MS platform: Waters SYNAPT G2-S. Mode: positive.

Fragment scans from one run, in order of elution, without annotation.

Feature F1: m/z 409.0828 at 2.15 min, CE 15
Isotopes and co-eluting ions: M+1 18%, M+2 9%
faint:
159.0226 153.0670 186.0419 113.0165 155.0867
moderate:
139.0320 232.0451 199.0708
intense:
231.0432 185.0382

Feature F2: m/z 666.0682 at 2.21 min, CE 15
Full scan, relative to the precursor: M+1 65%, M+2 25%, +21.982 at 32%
moderate:
182.0158 310.0158 377.9700 252.9940 260.9846 228.0030 172.9585 253.0020 216.0004 666.0661 170.9818 213.9865 142.9493 212.0241 289.0553 212.9765 330.0226 288.0571 360.9992 231.9739 256.0381
intense:
231.0430 288.0651 362.0116 317.0094 258.9817 359.9923 283.0192 292.9507 318.9479 299.9871 185.0352 187.9703 290.9531 299.0012 289.0120

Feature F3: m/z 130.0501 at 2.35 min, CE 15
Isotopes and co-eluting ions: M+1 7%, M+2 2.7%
intense:
121.3421 107.2964

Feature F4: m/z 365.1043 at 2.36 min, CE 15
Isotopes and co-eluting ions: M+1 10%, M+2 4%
faint:
307.0518 152.0544 121.0766 200.0814 203.0568 204.8292 203.0505 289.8380 263.0350 304.1036 305.0897 193.0594 165.1248 262.0569 179.0840 287.9631 154.0490 245.7850 329.2527 167.0908 142.9480 236.9990 274.8905 348.0982 203.0915 306.9018 311.8410 357.0641 152.0473 140.8937 307.0584 263.9810 139.0055 173.8935
moderate:
135.0316
intense:
365.1032

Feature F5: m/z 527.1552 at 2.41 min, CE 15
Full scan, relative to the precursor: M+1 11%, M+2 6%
faint:
136.0610 467.1331 365.1129 468.1279 382.4491 297.9683 468.1379 395.2400 395.9268 506.5697 305.0794 368.9182 186.9404 251.2836 349.1021 506.6609 109.9695 333.1000 478.7939 140.0736 477.9154 294.7985 509.1405 288.0678 467.1229 227.1044 277.0616 409.2127 508.7249 522.0659 264.0007 435.6993 327.9928
moderate:
347.0927 365.1016
intense:
527.1556

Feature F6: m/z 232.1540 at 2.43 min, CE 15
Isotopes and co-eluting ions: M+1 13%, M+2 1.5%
moderate:
139.0305 198.9312
intense:
141.0268 113.9408 105.0747 132.9034 139.9951 148.9160 158.9292 217.0821 177.0290 173.1106 114.9397 150.9054 145.9705 183.1202 133.9131 155.0809 144.0976 175.1190 131.9483 132.8959 136.9345 168.9274 169.0997 131.0255 186.9720 127.0312 131.0621 186.1016 111.0001 187.0982 168.0472 232.1536

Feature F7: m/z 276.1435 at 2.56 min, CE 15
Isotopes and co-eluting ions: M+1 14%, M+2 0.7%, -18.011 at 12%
faint:
276.1475 213.1358 171.0352 212.1333 104.1092 206.9189 129.0739 144.1054 154.0793 217.0810 189.9824 163.0605
moderate:
173.0507 202.0515 230.1415 221.0160
intense:
201.0465

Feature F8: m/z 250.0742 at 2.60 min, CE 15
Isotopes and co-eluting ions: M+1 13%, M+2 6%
moderate:
104.9918 184.8218 107.0554 190.9630 127.9942 137.0686 190.8242 188.1918 226.9287 245.9798 191.9974 112.9215 235.1601
intense:
190.9890 189.9827 119.0385 120.0030 143.0970 133.0772 136.0629 192.8928 120.0814 134.8988 187.0202 136.8938 164.9787 230.2660 116.0610 178.0376 190.9029 195.0803 205.0461 207.9953 237.9276 148.9119 179.0520

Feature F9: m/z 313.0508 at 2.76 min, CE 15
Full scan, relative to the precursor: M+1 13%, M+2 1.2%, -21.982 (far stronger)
faint:
210.0720 122.0717 136.9308 175.9976 313.0508
moderate:
182.0138
intense:
181.0097

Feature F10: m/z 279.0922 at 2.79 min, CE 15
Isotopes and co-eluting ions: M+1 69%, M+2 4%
faint:
190.9647 171.0349 129.0996 202.0461 128.0652 147.1044 173.0481 201.1013
moderate:
173.0536 183.0357
intense:
201.0461 279.0937

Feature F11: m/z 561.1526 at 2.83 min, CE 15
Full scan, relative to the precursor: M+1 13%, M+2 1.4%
faint:
137.0467 326.9999 161.0343
moderate:
293.0750
intense:
159.0280 160.0300 292.0722 291.0692

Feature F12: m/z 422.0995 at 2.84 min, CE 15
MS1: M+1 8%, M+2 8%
faint:
138.0525
moderate:
312.0335 193.0051
intense:
311.0298 137.0460 174.9924

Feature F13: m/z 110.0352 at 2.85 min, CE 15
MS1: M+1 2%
intense:
110.0356

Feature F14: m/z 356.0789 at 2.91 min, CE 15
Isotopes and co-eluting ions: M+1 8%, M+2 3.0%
faint:
205.9704 116.0171 111.0401 175.9954 244.1631 224.9920 130.0864 314.0377 138.0486 116.0727 117.0673 221.0014 298.1349 165.9988 182.9723 298.1818 354.1766 161.9634 192.9832
moderate:
311.0260 164.9650 191.9699 311.0351 193.0007 191.9764 178.9876 225.9776 104.9762 136.9705 322.1802 222.0025 226.9412 315.8862
intense:
174.9935 207.9676 137.0478

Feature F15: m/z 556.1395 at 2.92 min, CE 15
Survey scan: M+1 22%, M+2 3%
faint:
311.0307 137.0464 292.0724
intense:
159.0280 291.0696

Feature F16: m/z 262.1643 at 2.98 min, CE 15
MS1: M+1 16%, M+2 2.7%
faint:
138.0483 193.9763 110.0335 127.9530 163.9554 103.0521 136.0648 148.0769 144.9584 193.0486 193.1659 127.0310 138.9541 145.1012 147.9624 151.0486 202.1208 203.0913 143.0773 176.0590 192.1123
moderate:
262.1617 190.9687 190.9602 126.9462 123.0796 191.9643 208.9777 174.9934 144.0991 191.9757 154.0206 177.9563
intense:
137.0468 192.9820 192.9770

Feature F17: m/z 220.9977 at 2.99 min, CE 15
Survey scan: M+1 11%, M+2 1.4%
faint:
104.9735 149.0665 121.0869 119.0364 137.0426 163.9753 210.9715 132.9033 175.9923 147.9021 120.0767 147.9772 174.0867 151.9220 160.9997 158.0454 162.1137 137.0495 147.9617 156.9812 161.0164 137.0634 160.9242 150.0768
moderate:
104.9781 103.0554 131.9919 106.0094 175.9806 193.0070
intense:
174.9920

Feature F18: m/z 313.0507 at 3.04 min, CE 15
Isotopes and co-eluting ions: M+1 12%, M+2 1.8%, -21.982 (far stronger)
faint:
286.9378 210.8769 248.9573 225.0280 253.8327 211.8826 298.1210 299.0471 213.1219 250.0833 281.1078 227.8792 136.0661 270.8800 197.1283 161.0848 174.8525 199.0465 252.0952 234.1456 110.0691 190.8458
moderate:
136.0600 182.0139
intense:
181.0095

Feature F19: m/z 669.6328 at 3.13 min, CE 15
moderate:
407.9204 159.0270 136.0627 166.0866 246.2919 187.9697 334.0323 367.2023 152.0789 305.8499 478.5181 481.4526 655.6127 233.0951 538.2358 512.8333 593.1270 657.3671 466.0973 641.8107 245.0117
intense:
669.6280 655.2924 347.0841 509.1482 347.0914 509.1351 504.1963 467.1426 606.0396 663.9695 661.2910 639.1478 598.1889 293.9975 639.2731

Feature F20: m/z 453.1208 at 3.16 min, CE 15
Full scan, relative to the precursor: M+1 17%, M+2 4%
faint:
160.0289
moderate:
317.0822
intense:
159.0279 453.1206

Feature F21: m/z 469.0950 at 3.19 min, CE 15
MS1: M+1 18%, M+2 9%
faint:
174.9979 204.0335 238.0895 255.0426 185.0408 211.0231 177.0318 331.1270 231.0455 339.0881 129.1037 257.2032 120.0093 138.0236 211.0648 137.0465 220.9555 428.2609 186.0238 424.9529 160.0143 454.1896 210.0479 265.0336 131.0444 209.0902 217.9876 425.2025 176.0019 298.1401 251.8416 166.0387 179.0134 225.0947 247.0059
intense:
469.0944

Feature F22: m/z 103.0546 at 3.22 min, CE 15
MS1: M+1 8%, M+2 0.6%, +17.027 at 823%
moderate:
101.0390
intense:
103.0524 103.0567

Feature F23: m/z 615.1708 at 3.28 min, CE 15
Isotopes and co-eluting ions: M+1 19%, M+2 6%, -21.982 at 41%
faint:
136.0594 231.0414 258.1335 301.0501 317.0817 548.1714 136.0640 231.0501 115.0398 481.1815 299.0699 482.1471 200.0706 329.1035 160.0246 230.1332 137.0702 257.0702 347.0966 499.2886 118.0127 181.0087 300.0112 234.2868 358.0726 208.1010 409.2148 481.1451 243.1176 233.0350
moderate:
159.0265 210.0501 480.1409 276.1441
intense:
615.1714 479.1338

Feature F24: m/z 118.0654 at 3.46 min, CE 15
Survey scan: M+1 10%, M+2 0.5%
intense:
103.0526 118.0642 103.0568

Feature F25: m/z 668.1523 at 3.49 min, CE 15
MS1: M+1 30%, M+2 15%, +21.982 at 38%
moderate:
540.0648 395.0583 297.0835 363.0865 209.0527 395.0233 167.0421 539.0704 300.1110 441.1303 409.0391 394.0123 362.0454 328.0567 310.0457 345.0752 450.6983 234.0041 249.0581 427.1658 297.0921 396.0080 541.0997 539.0589 362.0368 289.0685
intense:
539.1050 538.0684 296.0840 539.1207 122.0717 409.0265 278.0709 540.1162 394.0201 288.0601

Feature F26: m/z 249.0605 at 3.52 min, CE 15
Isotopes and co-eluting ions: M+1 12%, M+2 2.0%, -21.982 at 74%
faint:
174.1022 249.0641 167.9189 149.9081 147.0805 132.9044 219.1279 123.0808
moderate:
119.0347 162.0769
intense:
136.0617

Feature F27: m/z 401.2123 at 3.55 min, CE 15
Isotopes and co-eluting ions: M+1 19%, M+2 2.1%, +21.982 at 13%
intense:
337.1246 315.7814 127.0212 371.2180 136.9293 198.0058 361.8974 187.9868 235.9727 374.1476 386.4386 200.9773 122.0682 229.8529 116.9327 206.8683 245.8131 137.0369 192.0544 107.0476 239.9986 331.0317 135.0537 183.8813 187.1058 178.0192 229.0770 254.1254 256.1635 313.1286 357.6942 176.1141 182.0895 248.0478 291.1456 206.8537

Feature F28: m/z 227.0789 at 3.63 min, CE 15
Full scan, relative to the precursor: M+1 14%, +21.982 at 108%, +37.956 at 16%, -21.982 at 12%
moderate:
136.0475 167.9142 143.0767 150.9113 128.0529 119.0453 168.9265 167.8686 186.1076 184.1046 190.9358 206.1239 127.0276 123.0501 177.0463 160.0888 164.9800 122.0677 150.0635 116.0725 134.8911 151.9166 120.0817 171.0208 185.9292 128.0595 134.9064 142.8696 183.0731 188.1460 205.0021 216.9658
intense:
149.9057 127.0349 149.9108 132.9054

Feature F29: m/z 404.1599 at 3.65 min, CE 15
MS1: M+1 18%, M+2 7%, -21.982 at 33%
faint:
149.0135 271.0880 319.0934 176.0797 251.0732 165.9986 175.0705 302.1000
moderate:
164.0010 148.0069 192.0559 318.0951 301.0985 165.0090 404.1573
intense:
317.0921 207.0799 191.9961

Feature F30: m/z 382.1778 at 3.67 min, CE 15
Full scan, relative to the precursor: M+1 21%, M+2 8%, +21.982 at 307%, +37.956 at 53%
faint:
127.0311 125.0174 187.0930 157.0666
moderate:
126.0252 186.1014
intense:
185.0979

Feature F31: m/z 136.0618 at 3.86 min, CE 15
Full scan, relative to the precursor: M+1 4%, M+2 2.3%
moderate:
112.9769 120.0823 121.0798
intense:
119.0371 136.0622

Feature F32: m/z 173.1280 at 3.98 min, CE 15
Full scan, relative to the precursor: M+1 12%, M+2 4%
moderate:
155.1183 173.1277
intense:
130.0675 133.9338 132.9549 131.0706 134.0345

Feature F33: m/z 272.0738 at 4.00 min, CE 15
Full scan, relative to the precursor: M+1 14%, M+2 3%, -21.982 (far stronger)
intense:
172.8642 175.1004 203.9955 128.8721 188.0702 107.0599 134.8937 192.9179 134.0599 236.8221 160.9778 171.9917 150.0748 192.9498 128.0534 200.9492 171.1144 121.0523 132.1211 211.0891 214.8602 224.9180 213.1199 216.0405 113.9917 144.1006 140.9119 133.9916 195.8685 199.0811 211.0789 112.9202 120.0829 135.0029 148.0552 161.1273

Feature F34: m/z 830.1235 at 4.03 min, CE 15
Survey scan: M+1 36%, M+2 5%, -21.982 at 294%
faint:
830.1354 250.0972 465.0443 797.8696 374.0177 461.0778 804.4063 142.9486
moderate:
226.9682 484.0721 484.0602 830.1135
intense:
483.0624

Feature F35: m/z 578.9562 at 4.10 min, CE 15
intense:
130.0509 111.0907 152.0812 570.2412 304.1397 176.1203 307.1376 502.7577 567.2857 466.2512 164.1151 549.6050 359.1966 509.7537 556.2730 323.8036 256.0765 240.1337 129.1033 454.2168 545.2689 502.2010 567.2491 541.3231 136.0596 102.0547 338.1040 517.5755 572.9537 147.0791 183.0450 271.1449 116.0689 240.1013 354.1752 364.1576

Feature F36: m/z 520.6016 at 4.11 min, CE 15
moderate:
102.0586 216.1458 110.9768 175.1201 401.1965 404.1670 297.1258 308.9874
intense:
301.0955 140.0814 364.1597 136.0605 514.5942 306.1617 140.1199 198.0866 161.9879 319.9883 405.1621 404.1556 320.0146 217.0073 156.0823 237.0568 482.5766 384.6625 225.1705 392.2309 317.1007 126.0550 194.9338 305.9715 194.0985 348.0919 210.9468 239.0809

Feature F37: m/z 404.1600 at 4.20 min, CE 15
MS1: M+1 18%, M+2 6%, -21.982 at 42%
faint:
319.0885 149.0139 175.0731 271.0862 301.1026 208.0840 136.0624 133.0624 176.0797
moderate:
164.0015 192.0563 148.0070 318.0955 165.0081 404.1585 301.0945 251.0688
intense:
317.0925 207.0798 191.9961

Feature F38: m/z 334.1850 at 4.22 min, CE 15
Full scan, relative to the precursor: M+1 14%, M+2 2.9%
faint:
202.8330 298.1362 119.0489 180.9911 272.9838 235.0764 243.1073 144.0842 232.0669 201.1091 263.8998
moderate:
126.0232 334.1837 209.1457 110.0721 109.0682 209.1023 166.0982 254.0418 191.0717 309.1458 136.0599 171.8583 122.0707 137.0845 239.0943 139.0713 270.9550 295.1925 220.0125 239.0878 174.8750 186.0897 127.0315
intense:
185.0979 137.0593

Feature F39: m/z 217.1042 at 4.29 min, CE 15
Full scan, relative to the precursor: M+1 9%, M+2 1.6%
moderate:
141.0089 132.9079 128.8707 133.0822 131.9154 191.1189 130.9229 138.9648 215.0931 173.0904 146.0907 151.9228 121.1032 190.8100 158.0595 173.9667
intense:
217.1051 128.0603

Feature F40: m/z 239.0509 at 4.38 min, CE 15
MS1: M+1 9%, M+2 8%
moderate:
175.9973 125.1199 140.8755 156.0113 168.2043 157.0636 129.0688 198.0268 154.9865 152.9182 121.1005 134.9022 136.9043
intense:
192.9785 132.9013 169.1004 151.9156 197.1615 165.0987 143.0728 135.9093 144.1918 172.0889 198.0696 120.9523 140.0486 113.9305 127.0238 206.8305 214.9616 181.8655 172.8587 232.8699 133.9137 150.9294 226.2307
